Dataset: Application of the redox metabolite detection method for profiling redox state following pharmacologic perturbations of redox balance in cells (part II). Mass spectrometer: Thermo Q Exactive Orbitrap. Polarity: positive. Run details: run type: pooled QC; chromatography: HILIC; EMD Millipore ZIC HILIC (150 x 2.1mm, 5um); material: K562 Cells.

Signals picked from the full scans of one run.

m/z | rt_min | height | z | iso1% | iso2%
252.101 | 5.78 | 1.5e5 | - | - | -
119.085 | 5.78 | 1.3e5 | - | - | -
86.075 | 5.78 | 1.3e5 | - | - | -
86.105 | 5.78 | 6.3e4 | - | - | -
859.895 | 5.78 | 6.2e4 | - | - | -
370.233 | 5.81 | 9.3e5 | 1 | 22 | -
132.107 | 5.81 | 8.2e5 | - | - | -
92.110 | 5.81 | 8.0e5 | - | - | -
176.066 | 5.81 | 4.9e5 | - | - | -
195.122 | 5.81 | 4.2e5 | - | - | -
132.142 | 5.81 | 2.8e5 | - | - | -
128.065 | 5.81 | 2.2e5 | - | - | -
536.165 | 5.81 | 2.2e5 | - | - | -
420.318 | 5.81 | 2.0e5 | - | - | -
594.019 | 5.81 | 1.7e5 | - | - | -
263.076 | 5.81 | 1.6e5 | - | - | -
208.169 | 5.81 | 1.4e5 | - | - | -
416.259 | 5.81 | 1.4e5 | - | - | -
330.008 | 5.81 | 1.2e5 | - | - | -
128.058 | 5.81 | 1.1e5 | - | - | -
132.089 | 5.81 | 1.1e5 | - | - | -
214.099 | 5.81 | 1.1e5 | - | - | -
203.081 | 5.81 | 1.0e5 | - | - | -
400.243 | 5.81 | 9.3e4 | - | - | -
163.075 | 5.81 | 9.1e4 | - | - | -
193.133 | 5.81 | 8.7e4 | - | - | -
440.942 | 5.85 | 1.1e6 | 1 | 14 | -
176.139 | 5.85 | 3.6e5 | - | - | -
118.080 | 5.85 | 3.5e5 | - | - | -
132.109 | 5.85 | 3.3e5 | - | - | -
86.099 | 5.85 | 3.2e5 | - | - | -
137.046 | 5.85 | 3.2e5 | - | - | -
118.079 | 5.85 | 3.0e5 | - | - | -
118.094 | 5.85 | 2.9e5 | - | - | -
87.093 | 5.85 | 2.8e5 | - | - | -
858.895 | 5.85 | 2.4e5 | - | - | -
131.162 | 5.85 | 2.0e5 | - | - | -
321.201 | 5.85 | 2.0e5 | - | - | -
432.237 | 5.85 | 1.6e5 | - | - | -
86.100 | 5.85 | 1.6e5 | - | - | -
115.075 | 5.85 | 1.5e5 | - | - | -
257.074 | 5.85 | 1.5e5 | - | - | -
532.384 | 5.85 | 1.4e5 | - | - | -
86.117 | 5.85 | 1.2e5 | - | - | -
325.143 | 5.85 | 1.2e5 | - | - | -
630.953 | 5.85 | 1.2e5 | - | - | -
231.097 | 5.85 | 1.2e5 | - | - | -
746.568 | 5.85 | 1.1e5 | - | - | -
177.113 | 5.85 | 1.0e5 | - | - | -
226.025 | 5.85 | 8.9e4 | - | - | -
366.186 | 5.85 | 7.8e4 | - | - | -
288.191 | 5.88 | 2.6e5 | - | - | -
257.147 | 5.88 | 2.1e5 | - | - | -
136.021 | 5.88 | 1.5e5 | - | - | -
328.011 | 5.88 | 1.1e5 | - | - | -
204.087 | 5.88 | 1.1e5 | - | - | -
537.165 | 5.88 | 1.0e5 | - | - | -
620.435 | 5.88 | 9.3e4 | - | - | -
120.055 | 5.88 | 8.2e4 | - | - | -
356.279 | 5.92 | 3.1e5 | - | - | -
118.073 | 5.92 | 2.2e5 | - | - | -
140.068 | 5.92 | 1.9e5 | - | - | -
488.357 | 5.92 | 9.6e4 | - | - | -
116.107 | 5.92 | 8.8e4 | - | - | -
674.010 | 5.92 | 8.0e4 | - | - | -
83.060 | 5.92 | 7.4e4 | - | - | -
102.091 | 5.92 | 5.3e4 | - | - | -
118.091 | 5.96 | 7.0e5 | - | - | -
118.053 | 5.96 | 2.4e5 | - | - | -
193.095 | 5.96 | 2.1e5 | - | - | -
448.363 | 5.96 | 1.7e5 | - | - | -
176.092 | 5.96 | 1.3e5 | - | - | -
201.087 | 5.96 | 1.2e5 | - | - | -
652.934 | 5.96 | 9.0e4 | - | - | -
813.681 | 5.96 | 8.0e4 | - | - | -
174.124 | 5.99 | 8.3e5 | - | - | -
118.065 | 5.99 | 2.7e5 | - | - | -
258.108 | 5.99 | 2.3e5 | - | - | -
237.196 | 5.99 | 1.7e5 | - | - | -
126.066 | 5.99 | 1.4e5 | - | - | -
383.399 | 5.99 | 1.2e5 | - | - | -
358.233 | 5.99 | 1.2e5 | - | - | -
312.111 | 5.99 | 1.1e5 | - | - | -
632.968 | 5.99 | 9.4e4 | - | - | -
121.039 | 5.99 | 9.3e4 | - | - | -
125.071 | 5.99 | 8.3e4 | - | - | -
444.331 | 5.99 | 7.6e4 | - | - | -
358.294 | 5.99 | 5.8e4 | - | - | -
474.378 | 5.99 | 5.5e4 | - | - | -
158.081 | 6.03 | 6.1e5 | - | - | -
340.267 | 6.03 | 1.6e5 | - | - | -
272.112 | 6.03 | 9.5e4 | - | - | -
172.152 | 6.03 | 8.6e4 | - | - | -
85.028 | 6.03 | 6.5e4 | - | - | -
90.066 | 6.06 | 3.5e5 | - | - | -
150.065 | 6.06 | 3.4e5 | - | - | -
132.081 | 6.06 | 3.0e5 | - | - | -
287.118 | 6.06 | 2.7e5 | - | - | -
150.063 | 6.06 | 2.0e5 | - | - | -
170.060 | 6.06 | 1.9e5 | - | - | -
645.032 | 6.06 | 1.6e5 | - | - | -
155.068 | 6.06 | 1.5e5 | - | - | -
388.189 | 6.06 | 1.4e5 | - | - | -
205.105 | 6.06 | 1.1e5 | - | - | -
178.130 | 6.06 | 1.1e5 | - | - | -
150.107 | 6.06 | 9.1e4 | - | - | -
460.268 | 6.06 | 8.7e4 | - | - | -
143.073 | 6.06 | 8.5e4 | - | - | -
117.057 | 6.06 | 8.3e4 | - | - | -
759.570 | 6.06 | 5.5e4 | - | - | -
144.081 | 6.10 | 4.7e5 | - | - | -
249.060 | 6.10 | 4.6e5 | 1 | 21 | -
118.065 | 6.10 | 4.2e5 | - | - | -
171.028 | 6.10 | 3.3e5 | - | - | -
337.161 | 6.10 | 2.4e5 | - | - | -
188.079 | 6.10 | 1.7e5 | - | - | -
198.104 | 6.10 | 1.6e5 | - | - | -
156.051 | 6.10 | 1.5e5 | - | - | -
166.107 | 6.10 | 1.4e5 | - | - | -
215.131 | 6.10 | 1.3e5 | - | - | -
420.223 | 6.10 | 1.3e5 | - | - | -
119.085 | 6.10 | 1.3e5 | - | - | -
130.065 | 6.10 | 1.2e5 | - | - | -
227.175 | 6.10 | 1.1e5 | - | - | -
560.469 | 6.10 | 9.0e4 | - | - | -
304.247 | 6.10 | 8.4e4 | - | - | -
245.051 | 6.10 | 7.1e4 | - | - | -
214.126 | 6.10 | 6.2e4 | - | - | -
409.186 | 6.14 | 1.0e6 | 1 | 23 | -
138.048 | 6.14 | 1.0e6 | - | - | -
146.060 | 6.14 | 9.4e5 | 1 | 11 | -
159.091 | 6.14 | 8.0e5 | - | - | -
160.108 | 6.14 | 7.0e5 | - | - | -
168.077 | 6.14 | 6.7e5 | - | - | -
151.058 | 6.14 | 3.9e5 | - | - | -
150.052 | 6.14 | 3.5e5 | - | - | -
194.022 | 6.14 | 2.8e5 | - | - | -
87.026 | 6.14 | 2.5e5 | - | - | -
89.107 | 6.14 | 2.2e5 | - | - | -
238.115 | 6.14 | 1.7e5 | - | - | -
158.068 | 6.14 | 1.7e5 | - | - | -
431.168 | 6.14 | 1.7e5 | - | - | -
151.055 | 6.14 | 1.5e5 | - | - | -
415.009 | 6.14 | 1.5e5 | - | - | -
109.063 | 6.14 | 1.5e5 | - | - | -
150.066 | 6.14 | 1.4e5 | - | - | -
298.096 | 6.14 | 1.2e5 | - | - | -
782.565 | 6.14 | 1.2e5 | - | - | -
150.009 | 6.14 | 1.0e5 | - | - | -
189.067 | 6.14 | 9.9e4 | - | - | -
134.031 | 6.14 | 9.7e4 | - | - | -
185.165 | 6.14 | 8.8e4 | - | - | -
344.227 | 6.14 | 7.0e4 | - | - | -
74.024 | 6.14 | 6.8e4 | - | - | -
336.325 | 6.14 | 6.6e4 | - | - | -
215.139 | 6.14 | 6.0e4 | - | - | -
243.053 | 6.17 | 8.4e5 | 1 | 13 | -
156.077 | 6.17 | 3.8e5 | - | - | -
299.118 | 6.17 | 2.1e5 | - | - | -
206.094 | 6.17 | 1.5e5 | - | - | -
210.061 | 6.17 | 1.3e5 | - | - | -
162.997 | 6.17 | 1.3e5 | - | - | -
509.217 | 6.17 | 1.1e5 | - | - | -
105.037 | 6.17 | 1.0e5 | - | - | -
374.062 | 6.17 | 1.0e5 | - | - | -
208.118 | 6.17 | 9.4e4 | - | - | -
150.112 | 6.17 | 7.5e4 | - | - | -
250.188 | 6.17 | 7.3e4 | - | - | -
188.176 | 6.17 | 7.0e4 | - | - | -
283.116 | 6.17 | 7.0e4 | - | - | -
184.073 | 6.17 | 6.7e4 | - | - | -
448.991 | 6.17 | 6.5e4 | - | - | -
583.283 | 6.17 | 6.4e4 | - | - | -
178.086 | 6.21 | 3.2e5 | - | - | -
205.086 | 6.21 | 2.3e5 | - | - | -
234.982 | 6.21 | 1.2e5 | - | - | -
185.064 | 6.21 | 1.2e5 | - | - | -
602.337 | 6.21 | 1.1e5 | - | - | -
441.945 | 6.21 | 7.6e4 | - | - | -
138.055 | 6.24 | 5.8e5 | - | - | -
150.053 | 6.24 | 1.7e5 | - | - | -
174.998 | 6.24 | 1.5e5 | - | - | -
610.182 | 6.24 | 7.8e4 | - | - | -
157.133 | 6.24 | 7.4e4 | - | - | -
193.053 | 6.24 | 6.7e4 | - | - | -
225.084 | 6.24 | 6.3e4 | - | - | -
150.077 | 6.28 | 2.0e5 | - | - | -
159.065 | 6.28 | 1.0e5 | - | - | -
119.085 | 6.28 | 1.0e5 | - | - | -
226.025 | 6.28 | 8.5e4 | - | - | -
447.346 | 6.28 | 5.0e4 | - | - | -
257.053 | 6.32 | 4.4e5 | - | - | -
601.334 | 6.32 | 3.2e5 | - | - | -
184.060 | 6.32 | 3.2e5 | - | - | -
174.014 | 6.32 | 3.2e5 | - | - | -
264.155 | 6.32 | 2.3e5 | - | - | -
202.071 | 6.32 | 2.2e5 | - | - | -
201.087 | 6.32 | 1.8e5 | - | - | -
198.087 | 6.32 | 1.7e5 | - | - | -
227.102 | 6.32 | 1.6e5 | - | - | -
182.190 | 6.32 | 1.4e5 | - | - | -
199.063 | 6.32 | 1.2e5 | - | - | -
569.985 | 6.32 | 1.1e5 | - | - | -
165.051 | 6.32 | 1.1e5 | - | - | -
325.038 | 6.32 | 1.0e5 | - | - | -
385.255 | 6.32 | 9.3e4 | - | - | -
304.248 | 6.32 | 6.9e4 | - | - | -
151.112 | 6.32 | 5.7e4 | - | - | -
357.087 | 6.32 | 5.4e4 | - | - | -
413.141 | 6.35 | 4.0e5 | - | - | -
709.196 | 6.35 | 3.9e5 | 1 | 40 | -
423.187 | 6.35 | 3.3e5 | 1 | 22 | -
115.123 | 6.35 | 3.1e5 | - | - | -
181.053 | 6.35 | 1.9e5 | - | - | -
540.012 | 6.35 | 1.5e5 | - | - | -
270.217 | 6.35 | 1.3e5 | - | - | -
186.087 | 6.35 | 1.2e5 | - | - | -
255.108 | 6.39 | 9.3e5 | - | - | -
262.128 | 6.39 | 7.7e5 | - | - | -
253.129 | 6.39 | 3.7e5 | - | - | -
245.149 | 6.39 | 3.6e5 | - | - | -
170.117 | 6.39 | 3.3e5 | - | - | -
346.110 | 6.39 | 3.1e5 | - | - | -
375.031 | 6.39 | 2.9e5 | - | - | -
392.057 | 6.39 | 2.6e5 | - | - | -
230.113 | 6.39 | 2.6e5 | - | - | -
261.120 | 6.39 | 2.4e5 | - | - | -
244.092 | 6.39 | 2.4e5 | - | - | -
677.242 | 6.39 | 1.5e5 | 2 | 45 | -
159.117 | 6.39 | 1.0e5 | - | - | -
201.073 | 6.39 | 8.9e4 | - | - | -
400.243 | 6.39 | 7.5e4 | - | - | -
282.221 | 6.39 | 6.6e4 | - | - | -
225.196 | 6.39 | 5.6e4 | - | - | -
600.074 | 6.42 | 7.8e5 | 1 | 36 | -
776.965 | 6.42 | 7.2e5 | 1 | 45 | 21
371.192 | 6.42 | 6.4e5 | - | - | -
102.055 | 6.42 | 4.8e5 | - | - | -
171.076 | 6.42 | 4.7e5 | - | - | -
120.065 | 6.42 | 4.3e5 | - | - | -
172.060 | 6.42 | 3.8e5 | - | - | -
168.011 | 6.42 | 3.5e5 | - | - | -
418.961 | 6.42 | 3.0e5 | - | - | -
131.047 | 6.42 | 2.7e5 | - | - | -
203.103 | 6.42 | 2.6e5 | - | - | -
112.050 | 6.42 | 2.6e5 | - | - | -
174.076 | 6.42 | 2.5e5 | - | - | -
144.065 | 6.42 | 2.2e5 | - | - | -
237.086 | 6.42 | 2.1e5 | - | - | -
161.092 | 6.42 | 2.1e5 | - | - | -
146.081 | 6.42 | 2.0e5 | - | - | -
559.997 | 6.42 | 1.8e5 | - | - | -
175.108 | 6.42 | 1.6e5 | - | - | -
201.123 | 6.42 | 1.5e5 | - | - | -
251.069 | 6.42 | 1.5e5 | - | - | -
285.082 | 6.42 | 1.5e5 | - | - | -
90.055 | 6.42 | 1.2e5 | - | - | -
327.166 | 6.42 | 1.2e5 | - | - | -
187.071 | 6.42 | 1.1e5 | - | - | -
156.065 | 6.42 | 1.0e5 | - | - | -
307.064 | 6.42 | 9.9e4 | - | - | -
233.113 | 6.42 | 9.7e4 | - | - | -
164.092 | 6.42 | 9.7e4 | - | - | -
445.977 | 6.42 | 9.5e4 | - | - | -
341.181 | 6.42 | 9.1e4 | - | - | -
561.993 | 6.42 | 9.1e4 | - | - | -
440.267 | 6.42 | 9.1e4 | - | - | -
147.076 | 6.42 | 8.6e4 | - | - | -
244.129 | 6.42 | 8.4e4 | - | - | -
316.188 | 6.42 | 7.7e4 | - | - | -
236.073 | 6.42 | 7.6e4 | - | - | -
142.050 | 6.42 | 5.9e4 | - | - | -
190.107 | 6.46 | 8.6e5 | 1 | 9 | -
119.016 | 6.46 | 6.4e5 | - | - | -
159.076 | 6.46 | 4.7e5 | - | - | -
176.037 | 6.46 | 2.6e5 | - | - | -
217.118 | 6.46 | 2.3e5 | - | - | -
806.940 | 6.46 | 2.3e5 | 1 | 36 | -
143.081 | 6.46 | 2.1e5 | - | - | -
391.026 | 6.46 | 1.6e5 | - | - | -
319.135 | 6.46 | 1.2e5 | - | - | -
126.055 | 6.46 | 1.0e5 | - | - | -
798.947 | 6.46 | 9.4e4 | - | - | -
159.149 | 6.46 | 9.1e4 | - | - | -
266.074 | 6.46 | 8.5e4 | - | - | -
266.088 | 6.46 | 7.2e4 | - | - | -
357.249 | 6.46 | 6.8e4 | - | - | -
185.092 | 6.46 | 6.0e4 | - | - | -
410.968 | 6.50 | 3.5e5 | - | - | -
222.097 | 6.50 | 1.8e5 | - | - | -
622.055 | 6.50 | 7.5e4 | - | - | -
226.025 | 6.50 | 7.0e4 | - | - | -
250.188 | 6.50 | 5.5e4 | - | - | -
272.112 | 6.50 | 5.2e4 | - | - | -
284.196 | 6.53 | 6.6e5 | 1 | 17 | -
106.050 | 6.53 | 3.4e5 | - | - | -
284.098 | 6.53 | 1.3e5 | - | - | -
229.154 | 6.53 | 1.0e5 | - | - | -
224.113 | 6.53 | 9.9e4 | - | - | -
347.036 | 6.53 | 9.3e4 | - | - | -
188.091 | 6.53 | 9.2e4 | - | - | -
243.037 | 6.53 | 8.7e4 | - | - | -
198.128 | 6.53 | 8.5e4 | - | - | -
153.091 | 6.53 | 7.6e4 | - | - | -
219.195 | 6.53 | 6.1e4 | - | - | -
167.107 | 6.53 | 5.1e4 | - | - | -
98.984 | 6.53 | 5.0e4 | - | - | -
227.064 | 6.57 | 7.1e5 | - | - | -
192.024 | 6.57 | 2.7e5 | - | - | -
146.980 | 6.57 | 1.9e5 | - | - | -
250.139 | 6.57 | 1.7e5 | - | - | -
121.039 | 6.57 | 1.7e5 | - | - | -
170.081 | 6.57 | 1.5e5 | - | - | -
258.108 | 6.57 | 1.4e5 | - | - | -
339.344 | 6.57 | 1.3e5 | - | - | -
346.054 | 6.57 | 8.4e4 | - | - | -
436.341 | 6.57 | 8.0e4 | - | - | -
232.118 | 6.57 | 6.5e4 | - | - | -
438.378 | 6.57 | 6.0e4 | - | - | -
242.158 | 6.57 | 5.0e4 | - | - | -
151.112 | 6.57 | 4.9e4 | - | - | -
188.055 | 6.60 | 4.8e5 | - | - | -
172.133 | 6.60 | 1.0e5 | - | - | -
372.065 | 6.60 | 8.4e4 | - | - | -
160.060 | 6.60 | 6.7e4 | - | - | -
361.015 | 6.60 | 5.5e4 | - | - | -
708.512 | 6.60 | 5.2e4 | - | - | -
364.136 | 6.60 | 5.1e4 | - | - | -
243.060 | 6.64 | 5.5e5 | - | - | -
145.072 | 6.64 | 2.3e5 | - | - | -
191.164 | 6.64 | 1.4e5 | - | - | -
237.108 | 6.64 | 1.4e5 | - | - | -
133.072 | 6.64 | 9.5e4 | - | - | -
191.055 | 6.64 | 6.9e4 | - | - | -
74.098 | 6.64 | 5.2e4 | - | - | -
170.092 | 6.68 | 1.1e6 | - | - | -
203.139 | 6.68 | 7.9e5 | 1 | 10 | -
267.058 | 6.68 | 7.0e5 | 1 | 12 | -
205.104 | 6.68 | 4.9e5 | - | - | -
90.091 | 6.68 | 2.9e5 | - | - | -
213.084 | 6.68 | 1.6e5 | - | - | -
162.112 | 6.68 | 1.4e5 | - | - | -
245.076 | 6.68 | 1.3e5 | - | - | -
74.024 | 6.68 | 9.5e4 | - | - | -
330.008 | 6.68 | 9.0e4 | - | - | -
111.055 | 6.68 | 8.9e4 | - | - | -
160.097 | 6.68 | 8.5e4 | - | - | -
217.154 | 6.68 | 6.6e4 | - | - | -
460.269 | 6.68 | 6.5e4 | - | - | -
388.022 | 6.68 | 6.0e4 | - | - | -
283.032 | 6.68 | 5.4e4 | - | - | -
160.017 | 6.71 | 1.0e6 | - | - | -
261.144 | 6.71 | 8.5e5 | 1 | 9 | -
339.263 | 6.71 | 7.4e5 | 1 | 21 | -
102.128 | 6.71 | 3.4e5 | - | - | -
431.384 | 6.71 | 1.7e5 | - | - | -
217.068 | 6.71 | 1.6e5 | - | - | -
383.399 | 6.71 | 1.5e5 | - | - | -
208.169 | 6.71 | 1.2e5 | - | - | -
198.123 | 6.71 | 1.1e5 | - | - | -
190.071 | 6.71 | 1.0e5 | - | - | -
214.118 | 6.71 | 1.0e5 | - | - | -
228.083 | 6.71 | 9.7e4 | - | - | -
464.373 | 6.71 | 9.2e4 | - | - | -
374.062 | 6.71 | 8.7e4 | - | - | -
560.470 | 6.71 | 7.7e4 | - | - | -
209.055 | 6.71 | 5.5e4 | - | - | -
130.142 | 6.71 | 5.5e4 | - | - | -
344.227 | 6.71 | 5.5e4 | - | - | -
125.036 | 6.71 | 5.4e4 | - | - | -
195.995 | 6.71 | 5.3e4 | - | - | -
477.151 | 6.71 | 5.1e4 | - | - | -
358.294 | 6.71 | 4.9e4 | - | - | -
165.066 | 6.75 | 6.9e5 | - | - | -
295.128 | 6.75 | 1.7e5 | - | - | -
428.275 | 6.75 | 1.4e5 | - | - | -
128.953 | 6.75 | 8.9e4 | - | - | -
209.076 | 6.75 | 6.7e4 | - | - | -
163.075 | 6.75 | 6.6e4 | - | - | -
144.138 | 6.75 | 6.2e4 | - | - | -
283.126 | 6.75 | 6.2e4 | - | - | -
310.310 | 6.75 | 5.3e4 | - | - | -
163.133 | 6.79 | 2.0e5 | - | - | -
194.102 | 6.79 | 1.4e5 | - | - | -
158.027 | 6.79 | 1.0e5 | - | - | -
358.233 | 6.79 | 8.3e4 | - | - | -
146.045 | 6.79 | 5.8e4 | - | - | -
129.066 | 6.79 | 4.8e4 | - | - | -
130.086 | 6.82 | 1.1e6 | 1 | 7 | -
226.012 | 6.82 | 1.2e5 | - | - | -
194.067 | 6.82 | 1.2e5 | - | - | -
280.150 | 6.82 | 1.1e5 | - | - | -
177.113 | 6.82 | 1.0e5 | - | - | -
129.102 | 6.82 | 6.8e4 | - | - | -
190.012 | 6.82 | 6.3e4 | - | - | -
215.223 | 6.82 | 5.8e4 | - | - | -
193.143 | 6.82 | 5.6e4 | - | - | -
447.346 | 6.82 | 5.4e4 | - | - | -
357.282 | 6.82 | 5.3e4 | - | - | -
131.118 | 6.82 | 4.9e4 | - | - | -
